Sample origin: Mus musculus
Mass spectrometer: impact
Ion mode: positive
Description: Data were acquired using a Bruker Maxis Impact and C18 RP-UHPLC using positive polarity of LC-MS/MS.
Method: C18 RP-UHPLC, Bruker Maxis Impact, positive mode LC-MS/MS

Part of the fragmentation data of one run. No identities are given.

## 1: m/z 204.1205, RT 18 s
M/Z = 85.0262 102.0879 136.9267 144.0999 145.0462 202.1727 204.1194
Int. = 100 12 6 10 5 4 8

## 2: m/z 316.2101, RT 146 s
M/Z = 81.0675 84.0790 95.0854 102.0888 103.0938 115.0364 123.1141 124.1187 128.1041 316.2110
Int. = 12 4 6 100 4 17 40 5 13 23

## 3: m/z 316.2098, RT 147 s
M/Z = 81.0697 84.0792 102.0893 103.0922 115.0367 123.1147 128.1055 316.2096
Int. = 8 5 100 7 19 34 10 14

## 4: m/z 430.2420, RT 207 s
M/Z = 99.0399 102.0892 115.0364 123.1133 159.0621 216.1195 217.1240 242.1370 298.2026 430.2439
Int. = 4 5 9 19 28 100 13 10 5 15

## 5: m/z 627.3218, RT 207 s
M/Z = 478.9901 479.9956 528.2850 542.0095 622.0262 623.0385 624.0358 625.0350 627.3229
Int. = 8 8 4 14 5 9 100 18 23

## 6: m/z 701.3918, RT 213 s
M/Z = 622.0281 644.0112 701.3951
Int. = 5 5 100

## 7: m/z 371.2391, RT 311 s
M/Z = 58.9620 141.8838 247.9317 329.1907 330.1951 371.2379
Int. = 6 6 7 17 8 100

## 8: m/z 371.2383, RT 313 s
M/Z = 258.4736 276.4828 279.4807 288.4788 297.4885 317.4953 327.5001 329.1864 369.2916 371.2385
Int. = 7 6 12 13 9 7 6 10 5 100

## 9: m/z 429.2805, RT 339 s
M/Z = 133.0600 387.2349 429.2806
Int. = 7 10 100

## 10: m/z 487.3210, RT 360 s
M/Z = 445.2811 487.3240
Int. = 6 100

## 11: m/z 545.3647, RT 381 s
M/Z = 104.1056 184.0696 503.3203 545.3665
Int. = 5 16 3 100

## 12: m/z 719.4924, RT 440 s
M/Z = 719.4927
Int. = 100

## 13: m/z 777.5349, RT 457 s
M/Z = 777.5364
Int. = 100

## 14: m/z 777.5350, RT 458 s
M/Z = 777.5356
Int. = 100

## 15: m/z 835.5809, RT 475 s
M/Z = 835.5779
Int. = 100

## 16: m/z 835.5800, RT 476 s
M/Z = 835.5795
Int. = 100

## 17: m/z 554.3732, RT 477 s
M/Z = 554.3727
Int. = 100

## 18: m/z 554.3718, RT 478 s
M/Z = 313.1985 313.2745 551.6382 554.3716
Int. = 6 5 6 100

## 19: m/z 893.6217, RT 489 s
M/Z = 893.6201
Int. = 100

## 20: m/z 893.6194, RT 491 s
M/Z = 115.9593 893.6204
Int. = 1 100

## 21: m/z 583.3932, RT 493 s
M/Z = 389.2523 583.3932
Int. = 3 100

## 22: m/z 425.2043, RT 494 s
M/Z = 325.2160 326.2181 336.1006 338.0950 339.0953 395.1667
Int. = 100 19 3 42 7 4

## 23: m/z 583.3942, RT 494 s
M/Z = 325.2150 389.2436 447.2902 558.0165 580.8767 583.3917
Int. = 5 3 3 5 3 100

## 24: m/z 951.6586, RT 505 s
M/Z = 951.6618
Int. = 100

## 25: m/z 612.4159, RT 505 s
M/Z = 609.3500 610.3423 612.4127
Int. = 12 3 100

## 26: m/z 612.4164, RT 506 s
M/Z = 329.1607 331.1695 347.1861 348.1903 609.3438 609.4072 610.3483 612.4130
Int. = 4 3 6 5 23 7 13 100

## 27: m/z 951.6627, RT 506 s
M/Z = 157.1198 951.6609
Int. = 4 100

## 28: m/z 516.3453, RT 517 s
M/Z = 516.3451
Int. = 100

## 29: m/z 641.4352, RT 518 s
M/Z = 283.2627 641.4381
Int. = 4 100

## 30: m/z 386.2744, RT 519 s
M/Z = 146.9719 164.9811 178.9633 239.0199 337.1792 339.1976 355.1947 357.2082 358.2090 375.2183
Int. = 54 100 23 23 27 55 26 87 28 56

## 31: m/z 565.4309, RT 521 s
M/Z = 339.1949 341.3036 342.3065 357.2074 375.2175 413.2337 430.2491 431.2454 432.2480 433.2444
Int. = 34 64 16 58 38 20 17 100 19 23

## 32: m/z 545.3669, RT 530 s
M/Z = 524.3453 545.3682
Int. = 2 100

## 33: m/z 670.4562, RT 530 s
M/Z = 670.4559
Int. = 100

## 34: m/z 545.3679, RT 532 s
M/Z = 524.3473 543.4039 545.3678
Int. = 2 1 100

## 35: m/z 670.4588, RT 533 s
M/Z = 505.3439 670.4578
Int. = 2 100

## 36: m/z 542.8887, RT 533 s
M/Z = 524.3427
Int. = 100

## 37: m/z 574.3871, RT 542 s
M/Z = 573.4357 574.3861
Int. = 4 100

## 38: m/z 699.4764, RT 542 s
M/Z = 175.1326 696.6331 697.4634 699.4791
Int. = 5 4 4 100

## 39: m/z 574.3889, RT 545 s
M/Z = 553.3724 574.3893
Int. = 1 100

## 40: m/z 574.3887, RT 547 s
M/Z = 553.8616 574.3875
Int. = 3 100

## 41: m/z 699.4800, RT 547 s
M/Z = 384.3251 665.6036 699.4826
Int. = 8 4 100

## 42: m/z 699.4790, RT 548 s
M/Z = 699.4797 699.9786
Int. = 100 70

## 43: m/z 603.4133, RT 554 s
M/Z = 601.4334 601.4665 603.4102
Int. = 3 3 100

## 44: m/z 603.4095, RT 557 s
M/Z = 157.1196 582.3824 603.4098
Int. = 1 1 100

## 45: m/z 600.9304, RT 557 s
M/Z = 157.1217
Int. = 100

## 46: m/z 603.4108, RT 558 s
M/Z = 157.1189 582.8893 603.4110
Int. = 2 2 100

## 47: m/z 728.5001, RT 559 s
M/Z = 117.0894 728.5007
Int. = 4 100

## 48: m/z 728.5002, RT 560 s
M/Z = 727.4833 727.9928 728.5001
Int. = 5 5 100

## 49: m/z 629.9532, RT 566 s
M/Z = 626.6690
Int. = 100

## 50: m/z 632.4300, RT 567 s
M/Z = 157.1198 611.3946 611.9084 632.4303
Int. = 3 1 1 100

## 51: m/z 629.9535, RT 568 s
M/Z = 157.1218 611.4059
Int. = 100 51

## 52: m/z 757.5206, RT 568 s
M/Z = 757.5205
Int. = 100

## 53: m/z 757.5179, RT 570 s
M/Z = 175.1292 757.5211
Int. = 4 100

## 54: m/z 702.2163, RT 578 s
M/Z = 223.0620 281.0481 285.0071 299.0585 355.0684 356.0686 357.0672 359.0236 371.1000 429.0876
Int. = 32 20 25 32 100 38 17 21 34 23

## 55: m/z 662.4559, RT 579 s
M/Z = 99.0795 157.1183 640.4357 640.9304 660.9337 662.4550
Int. = 2 3 2 2 2 100

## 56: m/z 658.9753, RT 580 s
M/Z = 157.1180 215.1646 273.2043 640.4174 640.9265
Int. = 100 56 51 56 51

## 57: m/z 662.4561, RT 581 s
M/Z = 99.0765 157.1189 158.1213 429.2759 640.4283 640.9375 662.4548
Int. = 2 2 2 2 5 2 100

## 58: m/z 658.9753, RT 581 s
M/Z = 157.1192 640.4213 640.9297
Int. = 100 70 58

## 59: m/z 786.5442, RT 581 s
M/Z = 783.5355 786.5421
Int. = 3 100

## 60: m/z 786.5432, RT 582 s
M/Z = 737.5034 786.5414
Int. = 2 100

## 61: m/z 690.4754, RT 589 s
M/Z = 157.1194 690.4717
Int. = 2 100

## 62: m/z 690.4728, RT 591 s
M/Z = 157.1206 669.4500 675.6030 687.4547 690.4728
Int. = 2 1 1 1 100

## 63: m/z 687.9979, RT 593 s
M/Z = 157.1199
Int. = 100

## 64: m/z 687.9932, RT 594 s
M/Z = 157.1208 669.4424 684.9532
Int. = 100 55 43

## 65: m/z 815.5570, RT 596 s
M/Z = 814.5432 815.0480 815.5624
Int. = 6 4 100

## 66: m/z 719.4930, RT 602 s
M/Z = 157.1221 719.4940
Int. = 2 100

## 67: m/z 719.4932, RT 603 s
M/Z = 157.1193 177.1186 215.1589 698.4663 719.4930
Int. = 3 1 1 1 100

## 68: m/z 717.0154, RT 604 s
M/Z = 157.1173 714.4700
Int. = 100 48

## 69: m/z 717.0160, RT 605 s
M/Z = 99.0846 157.1198
Int. = 80 100

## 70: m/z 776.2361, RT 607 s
M/Z = 223.0625 281.0478 285.0087 299.0591 355.0692 356.0703 357.0651 359.0261 371.1004 429.0889
Int. = 36 27 23 43 100 36 18 25 29 25

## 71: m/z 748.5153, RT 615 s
M/Z = 157.1181 748.5172
Int. = 4 100

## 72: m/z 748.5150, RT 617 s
M/Z = 157.1217 206.1347 727.9879 748.5153
Int. = 3 2 2 100

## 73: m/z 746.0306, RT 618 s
M/Z = 117.9579 157.1189 742.5126 743.0195 744.5021
Int. = 57 84 64 68 100
